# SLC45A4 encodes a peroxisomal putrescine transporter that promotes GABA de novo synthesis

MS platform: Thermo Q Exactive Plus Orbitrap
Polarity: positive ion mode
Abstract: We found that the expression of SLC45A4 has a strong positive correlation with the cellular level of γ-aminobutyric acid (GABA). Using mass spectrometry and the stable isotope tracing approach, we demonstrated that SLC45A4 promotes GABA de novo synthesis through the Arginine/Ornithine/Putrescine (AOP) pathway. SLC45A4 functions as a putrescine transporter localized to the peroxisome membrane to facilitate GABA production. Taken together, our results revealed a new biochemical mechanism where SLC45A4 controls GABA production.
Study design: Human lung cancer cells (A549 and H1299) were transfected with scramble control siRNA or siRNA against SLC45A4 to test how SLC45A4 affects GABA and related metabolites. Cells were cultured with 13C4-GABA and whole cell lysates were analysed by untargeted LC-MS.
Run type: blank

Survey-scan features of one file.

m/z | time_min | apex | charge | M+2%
127.123 | 1.48 | 4.8e4 | - | -
323.002 | 1.48 | 2.0e5 | - | -
112.112 | 1.48 | 1.9e5 | - | -
339.970 | 1.48 | 1.1e5 | - | -
342.034 | 1.48 | 1.0e5 | - | -
202.026 | 1.48 | 6.9e4 | - | -
389.015 | 1.48 | 6.4e4 | - | -
366.012 | 1.48 | 5.0e4 | - | -
104.107 | 1.49 | 1.3e5 | - | -
98.976 | 1.49 | 7.3e5 | - | -
142.035 | 1.49 | 2.6e5 | - | -
232.657 | 1.49 | 1.1e5 | - | -
185.049 | 1.49 | 6.4e4 | - | -
380.997 | 1.49 | 5.2e4 | - | -
284.010 | 1.49 | 5.1e4 | - | -
240.999 | 1.51 | 3.4e5 | - | -
219.017 | 1.51 | 1.9e5 | - | -
245.042 | 1.51 | 1.0e5 | - | -
112.979 | 1.51 | 8.0e4 | - | -
200.023 | 1.51 | 8.0e6 | 1 | 1
184.045 | 1.51 | 1.6e6 | - | -
122.081 | 1.51 | 3.9e5 | - | -
204.015 | 1.51 | 1.9e5 | - | -
100.087 | 1.51 | 9.9e4 | - | -
211.012 | 1.51 | 8.8e4 | - | -
165.013 | 1.51 | 7.6e4 | - | -
224.008 | 1.51 | 7.3e4 | - | -
316.985 | 1.51 | 6.7e4 | - | -
107.622 | 1.51 | 5.5e4 | - | -
225.071 | 1.52 | 1.2e6 | - | -
218.033 | 1.52 | 6.1e5 | - | -
242.052 | 1.52 | 3.7e5 | - | -
118.086 | 1.52 | 2.8e5 | - | -
134.117 | 1.52 | 1.4e5 | - | -
177.007 | 1.52 | 1.4e5 | - | -
145.097 | 1.52 | 6.5e4 | - | -
227.069 | 1.52 | 1.9e5 | - | -
185.045 | 1.52 | 1.7e5 | - | -
74.061 | 1.52 | 1.2e5 | - | -
158.996 | 1.53 | 4.7e5 | - | -
158.972 | 1.53 | 1.0e5 | - | -
215.223 | 1.53 | 6.8e4 | - | -
139.050 | 1.53 | 5.5e4 | - | -
260.044 | 1.53 | 4.8e5 | 1 | -
146.117 | 1.53 | 2.8e5 | - | -
186.043 | 1.53 | 2.5e5 | - | -
158.165 | 1.53 | 1.2e5 | - | -
104.071 | 1.53 | 1.2e5 | - | -
175.001 | 1.54 | 4.2e5 | - | -
202.056 | 1.54 | 2.5e5 | - | -
176.996 | 1.54 | 1.7e5 | - | -
199.949 | 1.54 | 5.2e4 | - | -
102.055 | 1.54 | 5.8e4 | - | -
150.112 | 1.55 | 6.9e4 | - | -
297.006 | 1.56 | 7.6e4 | - | -
244.066 | 1.56 | 8.4e4 | - | -
226.072 | 1.58 | 1.4e5 | - | -
120.987 | 1.58 | 1.0e5 | - | -
180.995 | 1.58 | 6.9e4 | - | -
288.944 | 1.58 | 5.2e4 | - | -
111.117 | 1.62 | 5.6e4 | - | -
214.987 | 1.62 | 7.2e4 | - | -
296.956 | 1.62 | 5.3e4 | - | -
201.002 | 1.63 | 5.7e4 | - | -
90.055 | 1.63 | 5.4e4 | - | -
89.108 | 1.66 | 5.7e4 | - | -
179.994 | 1.70 | 7.7e4 | - | -
401.206 | 1.70 | 5.4e4 | - | -
220.970 | 1.71 | 6.8e4 | - | -
279.919 | 1.87 | 5.8e4 | - | -
554.905 | 1.88 | 9.0e5 | 1 | 4
571.931 | 1.88 | 4.4e5 | 1 | -
537.878 | 1.88 | 3.7e5 | 1 | -
578.904 | 1.88 | 1.9e5 | 1 | -
552.909 | 1.88 | 1.7e5 | 1 | -
569.936 | 1.88 | 8.6e4 | - | -
535.882 | 1.88 | 7.5e4 | - | -
619.881 | 1.88 | 5.6e4 | - | -
189.970 | 1.92 | 6.2e4 | - | -
101.108 | 1.97 | 9.4e4 | - | -
229.199 | 2.00 | 5.9e4 | - | -
209.153 | 2.00 | 5.2e4 | - | -
162.907 | 2.01 | 1.2e5 | - | -
324.216 | 2.01 | 6.9e4 | - | -
259.154 | 2.02 | 9.0e4 | - | -
343.153 | 2.02 | 4.1e5 | - | -
232.169 | 2.02 | 7.2e4 | - | -
333.152 | 2.02 | 6.4e4 | - | -
360.180 | 2.03 | 8.2e5 | - | -
277.128 | 2.03 | 5.3e5 | 1 | -
379.251 | 2.03 | 4.2e5 | 1 | -
210.170 | 2.03 | 3.8e5 | - | -
308.279 | 2.03 | 2.3e5 | - | -
315.122 | 2.03 | 1.6e5 | - | -
310.222 | 2.03 | 1.4e5 | - | -
371.315 | 2.03 | 1.2e5 | - | -
240.131 | 2.03 | 1.1e5 | - | -
105.034 | 2.03 | 9.4e4 | - | -
247.884 | 2.03 | 8.6e4 | - | -
432.387 | 2.03 | 8.3e4 | - | -
323.189 | 2.03 | 8.2e4 | - | -
157.049 | 2.03 | 7.8e4 | - | -
291.252 | 2.03 | 7.1e4 | - | -
352.305 | 2.03 | 6.8e4 | - | -
367.237 | 2.03 | 6.1e4 | - | -
149.013 | 2.03 | 5.7e4 | - | -
308.206 | 2.03 | 4.8e4 | - | -
294.154 | 2.04 | 4.0e5 | - | -
115.123 | 2.04 | 3.3e5 | - | -
362.225 | 2.04 | 2.7e5 | 1 | -
436.341 | 2.04 | 1.8e5 | - | -
182.138 | 2.04 | 5.8e4 | - | -
243.083 | 2.04 | 5.6e4 | - | -
251.046 | 2.04 | 5.5e4 | - | -
273.253 | 2.04 | 1.0e5 | - | -
164.078 | 2.04 | 8.5e4 | - | -
266.196 | 2.04 | 6.5e4 | - | -
209.026 | 2.04 | 6.5e4 | - | -
118.065 | 2.04 | 5.9e4 | - | -
338.253 | 2.04 | 5.1e4 | - | -
431.383 | 2.05 | 3.2e5 | - | -
332.149 | 2.05 | 3.1e5 | - | -
326.253 | 2.05 | 1.2e5 | - | -
292.284 | 2.05 | 6.7e4 | - | -
368.264 | 2.05 | 6.5e4 | - | -
560.191 | 2.05 | 5.1e4 | - | -
406.279 | 2.05 | 2.0e6 | 1 | 4
388.211 | 2.05 | 5.7e5 | 1 | -
215.125 | 2.05 | 3.5e5 | - | -
192.944 | 2.05 | 1.5e5 | - | -
416.373 | 2.05 | 1.3e5 | - | -
329.243 | 2.05 | 1.1e5 | - | -
235.154 | 2.05 | 1.1e5 | - | -
252.188 | 2.05 | 9.7e4 | - | -
399.250 | 2.05 | 9.0e4 | - | -
252.180 | 2.05 | 8.3e4 | - | -
252.216 | 2.05 | 8.2e4 | - | -
198.185 | 2.05 | 8.0e4 | - | -
316.320 | 2.05 | 6.2e4 | - | -
249.206 | 2.05 | 6.2e4 | - | -
172.133 | 2.05 | 5.9e4 | - | -
296.206 | 2.05 | 5.6e4 | - | -
378.248 | 2.06 | 2.1e6 | - | -
238.201 | 2.06 | 6.7e5 | 1 | -
322.185 | 2.06 | 4.8e5 | - | -
228.195 | 2.06 | 4.1e5 | - | -
284.185 | 2.06 | 3.3e5 | 1 | -
149.060 | 2.06 | 2.5e5 | - | -
117.102 | 2.06 | 1.9e5 | - | -
203.995 | 2.06 | 1.6e5 | - | -
192.138 | 2.06 | 1.6e5 | - | -
381.253 | 2.06 | 1.2e5 | 1 | -
117.091 | 2.06 | 1.2e5 | - | -
191.164 | 2.06 | 1.1e5 | - | -
102.034 | 2.06 | 9.7e4 | - | -
268.211 | 2.06 | 7.8e4 | - | -
208.154 | 2.06 | 7.5e4 | - | -
293.195 | 2.06 | 7.3e4 | - | -
324.274 | 2.06 | 6.9e4 | - | -
262.164 | 2.06 | 5.9e4 | - | -
324.237 | 2.06 | 5.6e4 | - | -
437.345 | 2.06 | 5.6e4 | - | -
267.171 | 2.06 | 5.4e4 | - | -
280.174 | 2.06 | 5.2e4 | - | -
114.091 | 2.07 | 3.9e6 | 1 | -
361.221 | 2.07 | 1.4e6 | - | -
193.143 | 2.07 | 8.8e5 | 1 | -
163.075 | 2.07 | 7.2e5 | - | -
107.967 | 2.07 | 6.0e5 | - | -
163.133 | 2.07 | 2.4e5 | - | -
157.083 | 2.07 | 2.0e5 | - | -
361.183 | 2.07 | 1.8e5 | - | -
158.154 | 2.07 | 1.7e5 | - | -
135.101 | 2.07 | 1.4e5 | - | -
309.226 | 2.07 | 1.3e5 | - | -
336.310 | 2.07 | 1.3e5 | - | -
122.096 | 2.07 | 1.2e5 | - | -
165.112 | 2.07 | 1.2e5 | - | -
194.997 | 2.07 | 1.0e5 | - | -
101.060 | 2.07 | 9.8e4 | - | -
147.080 | 2.07 | 9.7e4 | - | -
344.157 | 2.07 | 9.0e4 | - | -
110.060 | 2.07 | 8.0e4 | - | -
338.341 | 2.07 | 8.0e4 | - | -
168.025 | 2.07 | 7.7e4 | - | -
280.211 | 2.07 | 7.6e4 | - | -
179.128 | 2.07 | 7.5e4 | - | -
306.263 | 2.07 | 7.3e4 | - | -
183.078 | 2.07 | 7.0e4 | - | -
180.159 | 2.07 | 6.9e4 | - | -
301.211 | 2.07 | 6.7e4 | - | -
277.921 | 2.07 | 6.4e4 | - | -
295.158 | 2.07 | 5.6e4 | - | -
218.154 | 2.07 | 5.5e4 | - | -
236.185 | 2.07 | 5.1e4 | - | -
142.122 | 2.07 | 4.9e4 | - | -
204.995 | 2.07 | 1.6e6 | 1 | 57
208.990 | 2.07 | 6.3e5 | 1 | -
193.002 | 2.07 | 2.9e5 | - | -
225.029 | 2.07 | 2.8e5 | - | -
